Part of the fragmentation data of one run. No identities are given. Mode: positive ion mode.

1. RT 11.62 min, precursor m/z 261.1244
mass_to_charge <- c(67.8844, 100.9790, 102.0290, 135.0978, 146.0586, 147.0652, 150.0310, 154.9283, 159.0377, 160.0653, 162.0476, 173.0703, 175.0575, 176.0626, 177.0652, 186.0889, 188.0628, 189.0719, 190.0770, 195.0979, 201.0745, 204.1265, 205.0853, 218.1154, 219.9877, 232.1011, 245.1188, 246.1043, 247.1432, 248.0947, 248.1208, 249.1296, 249.7516, 259.1331, 261.1249)
i <- c(10, 11, 6, 10, 18, 13, 11, 9, 4, 8, 10, 7, 100, 12, 8, 7, 18, 19, 11, 9, 9, 9, 10, 7, 6, 7, 14, 10, 9, 9, 11, 10, 11, 6, 20)

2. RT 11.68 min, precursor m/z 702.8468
mass_to_charge <- c(90.9724, 117.0828, 122.8424, 158.9575, 210.9142, 226.8853, 226.9456, 227.9499, 228.9483, 243.9453, 259.9118, 264.8865, 279.8772, 294.9310, 295.9359, 307.2738, 308.2473, 314.8758, 324.7177, 327.0660, 328.2361, 329.2272, 362.9183, 363.0370, 363.9107, 364.9218, 430.9035, 496.2991, 498.9391, 507.1073, 566.7897, 590.2692, 624.7801, 648.7304, 656.5251, 699.4705)
i <- c(3, 2, 3, 6, 2, 3, 100, 10, 2, 2, 3, 3, 3, 17, 2, 2, 3, 2, 3, 2, 3, 2, 32, 2, 4, 2, 8, 3, 2, 2, 2, 3, 2, 2, 2, 2)

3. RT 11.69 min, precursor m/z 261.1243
mass_to_charge <- c(75.9370, 94.9883, 104.1170, 140.0717, 142.0727, 146.0556, 146.0788, 147.0663, 151.1269, 162.0418, 162.9317, 174.0477, 175.0587, 176.0657, 177.0679, 187.1105, 188.0647, 189.0719, 189.8741, 190.0770, 202.0798, 211.0962, 214.1212, 220.0939, 230.0903, 230.1718, 232.1162, 234.1054, 244.1100, 245.1148, 247.1165, 248.1206, 249.1397, 259.1180, 261.1237)
i <- c(15, 15, 12, 11, 14, 14, 24, 20, 14, 19, 16, 11, 100, 46, 13, 15, 35, 20, 12, 13, 11, 19, 18, 9, 13, 13, 15, 10, 14, 19, 20, 11, 15, 20, 49)

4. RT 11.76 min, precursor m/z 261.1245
mass_to_charge <- c(96.9799, 107.9738, 119.0690, 130.0550, 132.0359, 138.1550, 146.0620, 147.0644, 148.0640, 161.0533, 162.1228, 173.0598, 175.0574, 175.1226, 175.1831, 176.0604, 184.1809, 186.0509, 188.0625, 189.0801, 190.0797, 214.1532, 215.1236, 221.1132, 232.0829, 233.1082, 235.1230, 243.0918, 245.1086, 246.1248, 247.1275, 247.1494, 248.1229, 251.7611, 258.1191, 261.1230)
i <- c(9, 11, 12, 10, 13, 11, 14, 11, 13, 8, 11, 11, 100, 11, 10, 36, 9, 11, 28, 8, 10, 10, 10, 11, 9, 9, 18, 12, 10, 9, 10, 10, 10, 15, 10, 33)

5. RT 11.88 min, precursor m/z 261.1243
mass_to_charge <- c(90.8775, 92.8775, 106.0602, 118.9519, 119.0712, 122.1072, 124.9212, 125.0858, 130.0572, 137.9751, 146.0536, 147.0621, 148.0654, 160.0276, 161.0407, 162.0469, 174.0582, 175.0094, 175.0579, 176.0593, 181.0870, 186.0862, 188.0664, 189.0733, 198.0819, 199.1106, 203.0764, 206.0806, 233.1022, 233.1811, 234.1091, 245.1063, 247.1213, 248.1417, 259.1171, 261.1256)
i <- c(11, 13, 14, 15, 14, 15, 14, 13, 13, 13, 12, 25, 16, 14, 15, 12, 14, 13, 100, 21, 11, 13, 53, 24, 11, 13, 12, 17, 22, 15, 13, 13, 16, 14, 12, 37)

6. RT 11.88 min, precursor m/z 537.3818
mass_to_charge <- c(84.1121, 90.9743, 111.1131, 129.9876, 158.9599, 162.9393, 196.9916, 197.9660, 200.9424, 205.0426, 219.0506, 221.9747, 226.9439, 232.9777, 265.9580, 266.9523, 298.9114, 313.8566, 322.8529, 333.1880, 367.2864, 369.2140, 399.1737, 422.9931, 426.1078, 469.3354, 471.3327, 475.4006, 495.4088, 516.3311, 521.2511, 521.3101, 523.2420, 534.2140, 535.5659, 537.3806)
i <- c(8, 6, 9, 24, 15, 7, 8, 11, 7, 8, 9, 9, 13, 10, 18, 6, 7, 9, 7, 6, 7, 8, 9, 7, 7, 7, 7, 8, 7, 8, 7, 7, 7, 8, 12, 100)

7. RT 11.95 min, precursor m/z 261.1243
mass_to_charge <- c(114.0402, 118.9432, 128.0440, 130.0651, 139.9164, 146.0524, 147.0664, 149.0410, 161.0407, 175.0587, 176.0582, 184.0730, 188.0633, 189.0664, 190.0770, 199.0938, 200.0970, 214.1357, 219.8609, 222.8587, 246.1186, 247.1338, 248.1223, 250.8719, 259.1683, 261.1262)
i <- c(10, 16, 13, 11, 15, 8, 34, 9, 20, 100, 51, 10, 54, 10, 14, 15, 15, 16, 18, 13, 12, 9, 13, 11, 13, 37)

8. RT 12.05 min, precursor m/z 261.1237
mass_to_charge <- c(84.9203, 86.9504, 107.0540, 108.0689, 113.1202, 121.0808, 130.0629, 146.0548, 149.1139, 159.0829, 162.0494, 172.0669, 175.0587, 176.0714, 188.0659, 190.0770, 193.0778, 202.1364, 219.0535, 230.1778, 232.0981, 233.1022, 246.1124, 247.1133, 256.7150, 258.1447, 261.1234)
i <- c(9, 10, 15, 11, 8, 7, 8, 14, 6, 6, 9, 8, 100, 9, 14, 4, 9, 9, 4, 4, 8, 9, 8, 11, 11, 8, 41)

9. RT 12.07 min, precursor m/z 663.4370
mass_to_charge <- c(226.9451, 325.0596, 327.2157, 362.9211, 363.1526, 370.6716, 384.1335, 390.8601, 395.2048, 411.1241, 430.2401, 434.8907, 439.1935, 440.1928, 457.1604, 463.1985, 465.1306, 465.1992, 478.8372, 494.8246, 495.2527, 495.5682, 496.2559, 497.2559, 548.7750, 551.3136, 551.9807, 552.3190, 552.8877, 560.9802, 607.3759, 608.3773, 609.3795, 618.7441, 661.5793, 663.4359)
i <- c(13, 5, 7, 6, 4, 5, 4, 4, 9, 4, 5, 4, 11, 6, 4, 4, 5, 4, 5, 4, 63, 4, 24, 4, 4, 100, 5, 48, 4, 4, 71, 31, 10, 4, 4, 29)

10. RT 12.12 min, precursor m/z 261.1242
mass_to_charge <- c(84.9863, 104.0501, 129.0543, 134.0571, 135.0585, 139.1669, 147.0614, 159.0628, 161.0836, 164.1043, 167.0270, 172.0721, 175.0573, 175.1015, 176.0620, 186.0862, 188.0687, 188.2059, 189.0753, 216.0932, 217.8864, 219.0918, 226.2506, 233.1012, 233.2024, 244.1069, 246.1091, 247.1275, 248.1178, 258.8738, 258.9634, 261.1241)
i <- c(16, 10, 10, 11, 11, 11, 11, 11, 12, 11, 11, 12, 100, 11, 23, 11, 30, 12, 20, 12, 8, 9, 11, 12, 8, 9, 11, 10, 20, 11, 10, 39)

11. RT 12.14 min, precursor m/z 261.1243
mass_to_charge <- c(72.0500, 72.9255, 101.9105, 105.0792, 144.0402, 146.0548, 147.0635, 147.1120, 149.9554, 158.0585, 162.0508, 172.0747, 174.0503, 175.0577, 176.0619, 187.0561, 188.0629, 189.0692, 198.1771, 199.1303, 200.0942, 219.1036, 231.0901, 231.9587, 232.1102, 234.1084, 247.1231, 248.1217, 259.1365, 261.1224)
i <- c(11, 11, 13, 11, 10, 11, 10, 10, 11, 12, 12, 10, 10, 100, 24, 12, 27, 12, 9, 6, 11, 11, 14, 5, 10, 14, 10, 23, 13, 19)

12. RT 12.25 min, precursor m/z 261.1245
mass_to_charge <- c(61.9311, 66.9486, 82.9323, 106.0623, 107.1198, 120.0804, 122.0940, 122.9703, 134.0641, 146.0524, 147.0612, 158.0585, 159.0603, 162.0519, 168.0775, 174.0477, 175.0590, 175.0884, 176.0629, 183.9767, 187.0915, 188.0680, 189.0730, 190.0770, 215.1469, 231.0931, 244.0976, 245.1130, 247.1181, 248.1291, 248.9978, 249.1516, 261.1237)
i <- c(10, 12, 17, 12, 12, 15, 13, 13, 13, 16, 35, 19, 13, 14, 10, 12, 100, 9, 28, 15, 11, 26, 18, 9, 11, 15, 11, 19, 33, 27, 12, 16, 58)

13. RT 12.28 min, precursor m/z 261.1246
mass_to_charge <- c(60.0732, 63.0364, 87.8933, 119.8473, 133.0549, 135.9082, 146.0524, 147.0661, 147.9842, 156.1935, 174.0555, 175.0587, 176.0628, 177.0943, 188.0650, 189.0746, 190.0810, 190.1647, 191.0737, 214.1154, 222.0962, 235.1352, 245.1119, 247.1007, 247.1272, 248.1197, 249.1296, 259.0627, 261.1226)
i <- c(16, 18, 15, 6, 21, 12, 15, 16, 7, 12, 9, 100, 17, 11, 20, 15, 17, 7, 7, 17, 26, 13, 17, 16, 15, 33, 10, 16, 39)

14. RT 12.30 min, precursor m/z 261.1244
mass_to_charge <- c(68.9224, 101.0050, 130.0605, 133.9190, 146.0579, 147.0635, 161.0407, 162.0494, 162.0848, 173.8824, 174.9200, 175.0587, 176.0595, 186.0102, 188.0622, 189.0746, 191.1095, 201.1055, 202.0751, 208.1072, 217.0856, 230.0873, 233.0930, 235.1016, 245.1117, 247.1178, 248.1260, 249.1265, 259.1139, 259.2196)
i <- c(9, 10, 9, 12, 22, 22, 9, 10, 8, 9, 11, 100, 9, 9, 25, 8, 10, 11, 7, 15, 7, 12, 6, 6, 24, 13, 9, 10, 10, 9)

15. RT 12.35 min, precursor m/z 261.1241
mass_to_charge <- c(71.9386, 81.0646, 104.0399, 105.0344, 105.0527, 115.0492, 128.9526, 144.0760, 146.0548, 147.0595, 157.9610, 159.0553, 162.0494, 175.0576, 175.1015, 176.0628, 177.0407, 178.1547, 187.1241, 188.0638, 188.1295, 190.0742, 200.0604, 200.8799, 220.0910, 233.1022, 244.0883, 245.1121, 246.2903, 247.1331, 248.1263, 248.2043, 249.1171, 250.0220, 259.3124, 261.1248)
i <- c(13, 10, 6, 8, 11, 8, 15, 11, 8, 10, 11, 11, 9, 100, 9, 27, 13, 8, 7, 49, 9, 7, 6, 7, 8, 9, 8, 15, 9, 9, 6, 10, 9, 9, 8, 46)

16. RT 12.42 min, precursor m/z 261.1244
mass_to_charge <- c(90.9667, 94.9302, 113.1413, 118.0619, 130.0643, 146.0572, 147.0626, 148.0689, 158.0610, 159.0628, 161.0382, 162.0519, 172.0799, 174.0503, 175.0571, 176.0599, 188.0668, 188.1158, 189.0685, 207.0955, 208.8913, 232.1102, 234.1236, 245.1168, 247.1113, 248.1246, 249.1469, 258.7970, 259.1235, 259.1939, 261.1249)
i <- c(15, 11, 14, 12, 14, 12, 26, 14, 11, 12, 11, 9, 15, 12, 100, 9, 29, 9, 15, 14, 11, 13, 11, 25, 12, 14, 10, 8, 9, 8, 38)

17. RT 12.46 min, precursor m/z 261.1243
mass_to_charge <- c(89.0288, 92.0550, 94.0717, 102.9513, 104.0460, 111.0187, 117.9755, 118.0592, 130.0618, 133.0457, 134.8344, 137.1003, 147.0624, 155.0744, 160.0653, 161.0508, 173.9873, 174.9989, 175.0583, 176.0600, 177.2082, 188.0685, 189.0682, 203.0792, 216.8219, 231.1022, 233.1082, 234.0932, 240.1823, 245.1111, 246.0999, 247.1369, 248.1184, 249.1045, 249.1265, 261.1253)
i <- c(13, 13, 17, 18, 18, 19, 15, 15, 16, 12, 19, 12, 20, 15, 19, 23, 17, 19, 100, 26, 12, 35, 31, 12, 20, 12, 22, 12, 16, 16, 14, 13, 43, 17, 11, 48)

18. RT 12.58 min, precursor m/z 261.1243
mass_to_charge <- c(66.0112, 68.9753, 80.9625, 96.0848, 104.0515, 117.0526, 129.8328, 131.0823, 133.8270, 146.0533, 147.0624, 159.0580, 161.0710, 162.0722, 164.9513, 171.1315, 174.0083, 175.0585, 175.0936, 176.0623, 185.0917, 186.0889, 188.0658, 189.0719, 190.0742, 197.9476, 216.1312, 235.0955, 240.0313, 242.0261, 243.1383, 245.1180, 246.1061, 247.1202, 248.1219, 261.1245)
i <- c(11, 12, 8, 10, 7, 6, 9, 9, 9, 16, 15, 9, 7, 8, 8, 9, 10, 100, 9, 15, 8, 9, 26, 9, 8, 11, 8, 7, 9, 10, 8, 9, 8, 10, 13, 22)

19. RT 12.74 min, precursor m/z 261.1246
mass_to_charge <- c(53.0343, 69.0777, 89.9508, 104.0460, 124.8879, 130.0663, 134.0525, 145.0469, 147.0647, 154.0926, 174.8331, 175.0576, 176.0575, 186.0916, 188.0630, 189.0582, 200.1003, 204.0696, 211.8135, 232.1041, 233.1264, 235.1169, 236.7483, 245.1165, 247.1244, 248.1230, 248.7687, 249.1171, 250.0881, 259.1235, 261.1234)
i <- c(13, 10, 11, 10, 7, 11, 6, 8, 11, 9, 5, 100, 34, 6, 29, 10, 21, 10, 11, 10, 10, 8, 9, 12, 17, 21, 10, 12, 12, 9, 27)

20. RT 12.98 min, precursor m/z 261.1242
mass_to_charge <- c(94.0620, 99.0554, 103.0401, 111.0879, 122.9770, 129.8531, 134.1193, 137.1027, 144.0402, 146.0580, 147.0625, 154.1889, 158.0485, 161.0306, 169.8874, 173.8929, 174.0450, 174.0818, 174.8779, 175.0591, 175.7892, 177.0599, 186.0509, 188.0674, 189.0719, 201.0717, 201.8961, 202.0883, 218.0861, 221.0984, 231.0901, 234.1145, 241.0246, 245.1077, 248.1231, 261.1254)
i <- c(16, 17, 19, 16, 14, 13, 19, 18, 17, 21, 25, 18, 17, 19, 15, 19, 13, 15, 28, 100, 21, 15, 21, 37, 25, 15, 12, 12, 20, 15, 15, 17, 13, 30, 18, 72)

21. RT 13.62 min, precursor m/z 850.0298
mass_to_charge <- c(200.0717, 233.1356, 345.0146, 420.9868, 427.3405, 437.0661, 495.0480, 495.2672, 497.0574, 522.6052, 537.0902, 566.3210, 567.7372, 575.4361, 589.0620, 601.8314, 603.2474, 608.7166, 610.7253, 639.2109, 650.0635, 686.0214, 687.1315, 694.1255, 714.1871, 725.6506, 735.6292, 758.6426, 766.6568, 807.9769, 808.1917, 808.9878, 809.9574, 812.5674, 847.9297, 850.0178)
i <- c(10, 13, 18, 10, 15, 14, 13, 11, 13, 11, 21, 10, 10, 13, 12, 15, 15, 12, 10, 12, 15, 14, 15, 10, 10, 19, 10, 12, 10, 100, 10, 38, 10, 12, 10, 21)

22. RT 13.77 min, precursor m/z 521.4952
mass_to_charge <- c(111.1131, 187.9822, 237.2076, 294.2697, 311.8688, 347.7466, 368.9771, 395.4687, 403.8568, 404.4886, 404.9727, 407.8197, 424.4632, 427.9350, 431.8382, 433.4769, 441.8069, 442.4740, 442.9706, 444.4699, 449.9718, 451.4830, 452.1346, 457.1689, 460.4810, 471.9633, 480.4738, 480.7324, 489.4842, 490.8461, 498.4061, 498.4785, 499.9793, 506.7848, 507.4843, 507.9887)
i <- c(14, 17, 15, 14, 14, 15, 19, 18, 15, 15, 14, 14, 25, 16, 15, 15, 14, 25, 16, 18, 15, 100, 15, 20, 15, 14, 15, 14, 15, 17, 14, 28, 14, 18, 68, 44)

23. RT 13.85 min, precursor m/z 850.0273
mass_to_charge <- c(248.0727, 271.1089, 344.9740, 360.9443, 419.0180, 443.0411, 477.0587, 486.0896, 495.0401, 495.2672, 496.0622, 497.0926, 506.8117, 514.0466, 514.7729, 516.8102, 537.0911, 538.0956, 539.1054, 548.7949, 561.0838, 564.9586, 582.8555, 590.1078, 591.0911, 651.2050, 651.3268, 681.1175, 716.6237, 807.6421, 807.9799, 808.8484, 808.9846, 809.0842, 832.6709, 847.9095)
i <- c(10, 12, 10, 8, 8, 9, 8, 8, 21, 10, 16, 9, 10, 9, 10, 9, 9, 22, 8, 11, 11, 9, 11, 10, 8, 8, 10, 10, 12, 8, 100, 9, 25, 9, 9, 10)

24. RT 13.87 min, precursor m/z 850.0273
mass_to_charge <- c(56.9604, 198.1295, 247.0775, 305.2305, 385.0892, 401.0078, 452.1558, 455.7962, 493.7898, 495.0462, 496.0537, 498.0376, 509.7668, 528.9356, 537.0980, 538.0919, 539.1028, 585.3697, 589.0859, 590.0711, 621.8799, 629.3674, 647.4037, 648.2239, 667.1583, 674.7319, 727.9349, 742.5508, 749.2814, 750.1038, 783.6632, 795.8544, 800.0402, 807.9817, 808.6599, 808.9915)
i <- c(8, 8, 9, 8, 7, 5, 5, 6, 6, 6, 5, 5, 6, 5, 6, 5, 7, 10, 7, 6, 6, 8, 5, 6, 6, 7, 5, 6, 7, 6, 6, 6, 7, 100, 6, 15)

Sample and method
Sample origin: Pseudomonas aeruginosa
Acquired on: maXis
Extract: crude extract
Method: maXis
Strain: clinical isolate
Project: Pseudomonas aeruginosa clinic isolates crude extraction Dataset
Repository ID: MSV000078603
